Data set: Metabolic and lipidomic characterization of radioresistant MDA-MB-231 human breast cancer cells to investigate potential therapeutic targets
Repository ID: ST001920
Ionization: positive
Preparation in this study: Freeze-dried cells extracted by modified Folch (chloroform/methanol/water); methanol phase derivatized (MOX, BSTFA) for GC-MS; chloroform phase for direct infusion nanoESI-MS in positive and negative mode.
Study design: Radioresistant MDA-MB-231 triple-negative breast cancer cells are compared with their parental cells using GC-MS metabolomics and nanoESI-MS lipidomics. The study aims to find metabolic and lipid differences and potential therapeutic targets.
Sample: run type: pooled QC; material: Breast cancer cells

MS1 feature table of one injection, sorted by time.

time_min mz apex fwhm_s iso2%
1.18 1019.8 1.7e4 6 -
1.18 798.9 2.7e4 9 -
1.18 782.8 2.5e4 1 -
1.18 706.5 2.3e4 7 -
1.18 896.8 2.3e4 9 -
1.18 707.5 2.2e4 6 -
1.18 769.5 2.2e4 3 -
1.18 747.5 1.9e4 1 -
1.18 580.0 1.9e4 3 -
1.18 684.8 1.8e4 4 -
1.18 730.5 1.8e4 5 -
1.18 522.8 1.8e4 1 -
1.19 594.2 3.3e4 3 -
1.19 1014.3 3.0e4 4 -
1.19 814.6 2.4e4 4 -
1.19 1044.8 2.1e4 1 -
1.19 632.9 1.8e4 4 -
1.19 828.2 1.8e4 1 -
1.19 687.8 1.7e4 4 -
1.19 777.7 1.7e4 2 -
1.19 577.8 2.8e4 2 -
1.19 1041.6 2.5e4 7 -
1.19 826.5 2.3e4 2 -
1.19 815.9 2.3e4 6 -
1.19 748.4 2.3e4 2 -
1.19 822.9 2.3e4 16 -
1.19 821.3 2.1e4 4 -
1.19 641.3 2.1e4 10 -
1.19 612.5 1.8e4 1 -
1.19 764.4 1.8e4 1 -
1.19 746.6 3.3e4 1 -
1.19 1036.7 2.8e4 9 -
1.19 791.2 2.7e4 1 -
1.19 985.1 2.5e4 6 -
1.19 599.0 2.0e4 6 -
1.19 685.1 2.0e4 8 -
1.19 1041.1 1.8e4 1 -
1.19 772.9 1.8e4 7 -
1.19 608.6 3.4e4 8 -
1.19 768.5 3.3e4 2 -
1.19 532.3 3.2e4 2 -
1.19 625.0 2.9e4 3 -
1.19 782.5 2.8e4 7 -
1.19 718.3 2.7e4 4 -
1.19 607.0 2.2e4 1 -
1.19 601.0 2.1e4 2 -
1.19 484.9 2.0e4 9 -
1.19 642.9 1.7e4 3 -
1.19 578.5 3.5e4 2 -
1.19 789.5 3.4e4 1 -
1.19 576.7 3.2e4 10 -
1.19 799.5 3.0e4 4 -
1.19 1035.7 2.4e4 14 -
1.19 611.9 2.4e4 8 -
1.19 835.4 2.2e4 4 -
1.20 578.8 3.6e4 3 -
1.20 762.8 2.5e4 3 -
1.20 504.7 2.2e4 3 -
1.20 615.0 2.2e4 8 -
1.20 766.5 2.0e4 0 -
1.20 794.6 1.9e4 3 -
1.20 748.8 1.8e4 1 -
1.20 843.5 1.7e4 1 -
1.20 562.4 1.7e4 2 -
1.20 800.1 3.4e4 3 -
1.20 593.0 3.1e4 8 -
1.20 823.2 2.5e4 4 -
1.20 777.2 2.0e4 4 -
1.20 617.0 2.0e4 7 -
1.20 744.4 1.9e4 10 -
1.20 807.7 1.8e4 3 -
1.20 1036.0 3.0e4 5 -
1.20 1169.5 2.1e4 1 -
1.20 769.4 1.8e4 4 -
1.20 734.5 3.2e4 7 -
1.20 782.5 3.1e4 7 -
1.20 576.6 2.6e4 16 -
1.20 617.1 2.1e4 5 -
1.20 623.2 1.7e4 4 -
1.20 827.9 1.7e4 7 -
1.20 626.8 2.7e4 4 -
1.20 808.5 2.7e4 4 -
1.20 836.0 2.3e4 2 -
1.20 615.2 2.1e4 0 -
1.20 676.0 2.0e4 5 -
1.20 838.3 2.0e4 1 -
1.21 706.5 3.3e4 2 -
1.21 783.6 2.9e4 1 -
1.21 814.9 2.7e4 13 -
1.21 820.9 2.6e4 4 -
1.21 1035.7 2.5e4 3 -
1.21 794.4 2.0e4 6 -
1.21 812.5 1.9e4 3 -
1.21 690.4 1.7e4 1 -
1.21 758.1 3.6e4 6 -
1.21 721.3 3.1e4 2 -
1.21 735.6 2.2e4 2 -
1.21 577.4 2.1e4 6 -
1.21 832.1 2.0e4 3 -
1.21 668.9 1.7e4 2 -
1.21 776.5 2.2e4 7 -
1.21 596.2 2.1e4 2 -
1.21 641.0 1.8e4 5 -
1.21 687.4 1.7e4 8 -
1.21 805.0 3.4e4 6 -
1.21 509.0 2.6e4 0 -
1.21 703.5 2.5e4 7 -
1.21 642.3 1.9e4 2 -
1.21 897.7 1.7e4 3 -
1.21 790.2 2.9e4 1 -
1.21 607.6 2.7e4 2 -
1.21 834.9 2.4e4 4 -
1.21 671.0 1.8e4 3 -
1.21 1044.0 1.8e4 3 -
1.21 944.2 1.8e4 4 -
1.22 1009.5 3.5e4 3 -
1.22 718.5 2.3e4 2 -
1.22 748.5 2.1e4 6 -
1.22 480.7 1.7e4 3 -
1.22 670.0 2.0e4 2 -
1.22 832.5 2.0e4 2 -
1.22 805.3 2.5e4 4 -
1.22 641.8 2.4e4 6 -
1.22 626.8 2.4e4 6 -
1.22 719.8 2.4e4 4 -
1.22 791.1 2.1e4 12 -
1.22 1014.6 1.9e4 1 -
1.22 792.9 1.9e4 3 -
1.22 585.1 1.7e4 6 -
1.22 733.6 3.1e4 6 -
1.22 628.0 1.9e4 4 -
1.22 565.1 1.8e4 13 -
1.22 508.6 2.9e4 4 -
1.22 523.3 2.0e4 3 -
1.22 706.7 1.9e4 2 -
1.22 826.3 1.8e4 12 -
1.23 507.3 3.6e4 2 -
1.23 782.7 2.3e4 2 -
1.23 776.6 2.1e4 17 -
1.23 1037.4 2.1e4 5 -
1.23 687.7 2.0e4 3 -
1.23 1043.5 1.9e4 2 -
1.23 1056.4 1.7e4 1 -
1.23 763.3 2.4e4 8 -
1.23 564.2 2.4e4 4 -
1.23 795.6 2.1e4 4 -
1.23 522.9 2.0e4 14 -
1.23 735.4 1.8e4 7 -
1.23 718.8 1.8e4 2 -
1.23 598.8 1.8e4 2 -
1.23 813.3 2.5e4 1 -
1.23 777.0 2.3e4 6 -
1.23 704.8 2.2e4 4 -
1.23 830.8 2.1e4 6 -
1.23 984.6 2.0e4 3 -
1.23 522.5 1.9e4 5 -
1.23 607.0 1.7e4 3 -
1.23 1040.3 1.7e4 3 -
1.23 818.0 3.3e4 4 -
1.23 532.3 2.9e4 2 -
1.23 1038.1 2.5e4 2 -
1.23 607.6 2.2e4 16 -
1.23 894.4 1.8e4 3 -
1.24 817.4 2.8e4 3 -
1.24 831.2 1.9e4 8 -
1.24 783.7 1.9e4 3 -
1.24 758.8 3.6e4 4 -
1.24 508.8 3.4e4 0 -
1.24 895.5 3.0e4 1 -
1.24 768.5 2.3e4 3 -
1.24 687.1 2.2e4 6 -
1.24 1169.2 2.0e4 11 -
1.24 676.4 1.8e4 8 -
1.24 626.2 1.7e4 6 -
1.24 615.4 1.7e4 2 -
1.24 578.2 3.2e4 6 -
1.24 625.1 2.2e4 2 -
1.24 591.1 2.1e4 13 -
1.24 622.7 2.0e4 5 -
1.24 814.3 2.0e4 3 -
1.24 607.5 1.9e4 2 -
1.24 795.1 1.7e4 1 -
1.24 593.0 3.2e4 7 -
1.24 797.5 2.4e4 15 -
1.24 591.4 1.9e4 2 -
1.24 784.4 3.6e4 4 -
1.24 1014.2 3.4e4 14 -
1.24 592.6 2.8e4 2 -
1.24 613.1 2.8e4 4 -
1.24 810.5 2.6e4 8 -
1.24 596.0 2.3e4 7 -
1.24 808.5 2.3e4 6 -
1.24 686.0 1.9e4 7 -
1.24 805.7 1.8e4 1 -
1.25 1036.3 2.9e4 3 -
1.25 744.4 2.1e4 6 -
1.25 1039.2 1.8e4 3 -
1.25 719.9 2.6e4 1 -
1.25 1008.6 2.2e4 3 -
1.25 641.1 2.1e4 8 -
1.25 537.1 2.0e4 7 -
1.25 752.5 2.0e4 1 -
1.25 773.3 1.8e4 4 -
1.25 707.6 1.7e4 8 -
1.25 610.5 3.6e4 9 -
1.25 790.4 2.6e4 6 -
1.25 814.9 2.3e4 2 -
1.25 763.2 2.2e4 3 -
1.25 792.8 2.2e4 2 -
1.25 792.2 2.2e4 4 -
1.25 1170.2 1.9e4 4 -
1.25 642.3 1.8e4 7 -
1.25 1072.3 1.8e4 1 -
1.25 1043.1 1.7e4 1 -
1.25 668.2 1.7e4 1 -
1.25 799.8 2.8e4 1 -
1.25 832.6 2.6e4 4 -
1.25 614.9 2.6e4 2 -
1.25 732.1 2.3e4 3 -
1.25 822.5 2.3e4 0 -
1.25 608.4 2.1e4 1 -
1.25 1016.2 2.0e4 1 -
1.25 616.7 1.8e4 3 -
1.26 823.4 1.9e4 3 -
1.26 610.2 3.2e4 4 -
1.26 746.7 2.7e4 1 -
1.26 810.8 2.5e4 3 -
1.26 606.9 2.3e4 11 -
1.26 585.2 2.3e4 7 -
1.26 704.4 2.2e4 11 -
1.26 624.5 2.0e4 7 -
1.26 685.1 2.0e4 8 -
1.26 809.9 1.9e4 4 -
1.26 777.1 1.7e4 6 -
1.26 590.5 1.7e4 3 -
1.26 815.0 2.7e4 20 -
1.26 832.2 2.4e4 3 -
1.26 774.5 2.3e4 5 -
1.26 831.9 2.2e4 7 -
1.26 895.3 2.2e4 2 -
1.26 748.2 2.2e4 8 -
1.26 590.8 2.1e4 2 -
1.26 746.5 3.3e4 5 -
1.26 684.0 2.5e4 7 -
1.26 784.0 2.0e4 3 -
1.26 895.0 1.9e4 1 -
1.26 843.3 1.9e4 4 -
1.26 504.6 1.8e4 2 -
1.26 1040.7 1.7e4 1 -
1.26 532.1 3.3e4 4 -
1.26 592.8 3.2e4 9 -
1.26 810.1 2.5e4 2 -
1.26 831.5 1.9e4 3 -
1.27 611.0 3.5e4 11 -
1.27 815.1 3.2e4 2 -
1.27 718.5 2.9e4 3 -
1.27 1168.2 2.3e4 7 -
1.27 985.0 2.1e4 4 -
1.27 792.4 2.1e4 7 -
1.27 794.4 2.0e4 1 -
1.27 720.3 3.5e4 1 -
1.27 592.4 2.8e4 3 -
1.27 720.8 2.7e4 1 -
1.27 823.1 2.3e4 12 -
1.27 820.7 2.2e4 3 -
1.27 744.5 2.0e4 6 -
1.27 835.3 1.9e4 5 -
1.27 1036.0 2.2e4 5 -
1.27 750.2 1.9e4 3 -
1.27 769.4 1.8e4 6 -
1.27 576.7 2.6e4 4 -
1.27 808.8 2.3e4 3 -
1.27 592.0 2.1e4 4 -
1.27 943.9 2.1e4 7 -
1.27 896.6 2.7e4 6 -
1.27 824.1 2.6e4 2 -
1.27 832.0 2.4e4 8 -
1.27 703.6 2.1e4 3 -
1.27 1055.7 2.0e4 3 -
1.27 687.3 1.7e4 4 -
1.28 576.4 2.9e4 10 -
1.28 834.0 2.4e4 9 -
1.28 641.8 2.0e4 6 -
1.28 687.8 2.0e4 12 -
1.28 598.6 1.9e4 1 -
1.28 773.1 1.8e4 2 -
1.28 823.6 1.8e4 3 -
1.28 706.5 2.8e4 3 -
1.28 762.5 2.8e4 6 -
1.28 791.7 2.0e4 1 -
1.28 795.2 1.8e4 2 -
1.28 684.1 2.6e4 7 -
1.28 768.4 2.6e4 2 -
1.28 612.2 2.1e4 2 -
1.28 806.5 2.0e4 9 -
1.28 1015.4 1.8e4 3 -
1.28 758.2 2.8e4 4 -
1.28 522.1 2.1e4 6 -
1.28 626.9 2.1e4 6 -
1.28 522.9 2.0e4 5 -
1.28 795.8 1.9e4 3 -
1.28 585.4 1.8e4 1 -
1.28 820.4 3.1e4 1 -
1.28 629.2 2.3e4 2 -
1.28 616.8 2.1e4 5 -
1.28 1042.0 1.9e4 6 -
1.28 625.9 1.8e4 5 -
1.28 1034.2 1.8e4 4 -
1.28 504.5 1.8e4 2 -
1.28 563.9 1.8e4 5 -
1.28 812.9 1.7e4 1 -
1.29 579.1 2.8e4 4 -
1.29 1035.9 2.4e4 3 -
1.29 817.6 2.0e4 2 -
1.29 798.6 1.7e4 1 -
1.29 806.3 2.1e4 4 -
1.29 676.3 2.0e4 6 -
1.29 564.5 2.0e4 3 -
1.29 622.8 1.9e4 9 -
1.29 796.6 3.1e4 3 -
1.29 799.5 2.7e4 4 -
1.29 810.5 2.6e4 1 -
1.29 822.8 2.6e4 7 -
1.29 768.4 2.3e4 3 -
1.29 1032.8 1.8e4 1 -
1.29 610.8 3.4e4 1 -
1.29 577.8 2.8e4 6 -
1.29 1168.5 2.6e4 3 -
1.29 825.1 2.5e4 10 -
1.29 823.9 2.4e4 17 -
1.29 625.3 2.4e4 15 -
1.29 685.0 2.3e4 8 -
1.29 608.1 2.3e4 11 -
1.29 704.4 2.2e4 9 -
1.29 791.3 1.9e4 1 -
1.29 1038.5 1.9e4 7 -
1.29 780.6 1.9e4 4 -
1.29 809.1 1.8e4 3 -
1.29 609.2 3.5e4 9 -
1.29 782.5 3.0e4 6 -
1.29 734.8 2.5e4 2 -
1.29 578.0 2.5e4 1 -
1.29 808.5 2.5e4 1 -
1.29 825.7 2.1e4 3 -
1.29 1008.4 2.0e4 1 -
1.29 1170.4 1.8e4 3 -
1.29 1071.3 1.7e4 4 -
1.29 580.9 1.7e4 2 -
1.30 615.0 2.4e4 5 -
1.30 721.4 2.4e4 5 -
1.30 794.5 2.1e4 5 -
1.30 806.8 2.0e4 4 -
1.30 733.0 2.0e4 3 -
1.30 626.2 1.8e4 1 -
1.30 812.2 1.7e4 2 -
1.30 810.7 2.3e4 3 -
1.30 706.4 2.2e4 6 -
1.30 775.3 1.8e4 4 -
1.30 746.5 3.2e4 8 -
1.30 812.6 2.2e4 8 -
1.30 748.4 2.1e4 7 -
1.30 627.4 1.8e4 5 -
1.30 484.7 1.8e4 2 -
1.30 811.2 1.8e4 3 -
1.30 763.2 1.8e4 3 -
1.30 784.5 3.2e4 3 -
1.30 609.7 2.7e4 3 -
1.30 824.4 2.0e4 7 -
1.30 1072.1 1.8e4 4 -
1.31 805.4 2.8e4 4 -
1.31 814.6 2.6e4 8 -
1.31 790.8 2.5e4 1 -
1.31 985.6 2.4e4 4 -
1.31 533.1 2.0e4 3 -
1.31 1041.5 1.9e4 4 -
1.31 826.8 1.7e4 2 -
1.31 1034.7 2.3e4 18 -
1.31 825.4 2.1e4 9 -
1.31 1058.6 1.9e4 3 -
1.31 822.8 1.7e4 1 -
1.31 607.2 1.7e4 2 -
1.31 594.2 3.4e4 7 -
1.31 1013.9 3.6e4 4 -
1.31 789.9 3.3e4 8 -
1.31 733.5 3.2e4 7 -
1.31 774.5 2.8e4 3 -
1.31 612.0 2.7e4 8 -
1.31 895.2 2.6e4 2 -
1.31 631.0 2.1e4 1 -
1.31 766.3 2.0e4 7 -
1.31 577.5 1.9e4 1 -
1.31 1008.8 2.4e4 2 -
1.31 827.6 2.2e4 2 -
1.31 671.6 1.9e4 2 -
1.31 703.1 1.8e4 2 -
1.31 627.8 1.8e4 4 -
1.31 904.3 1.7e4 3 -
1.32 576.8 3.4e4 5 -
1.32 791.4 2.3e4 1 -
1.32 795.4 2.2e4 6 -
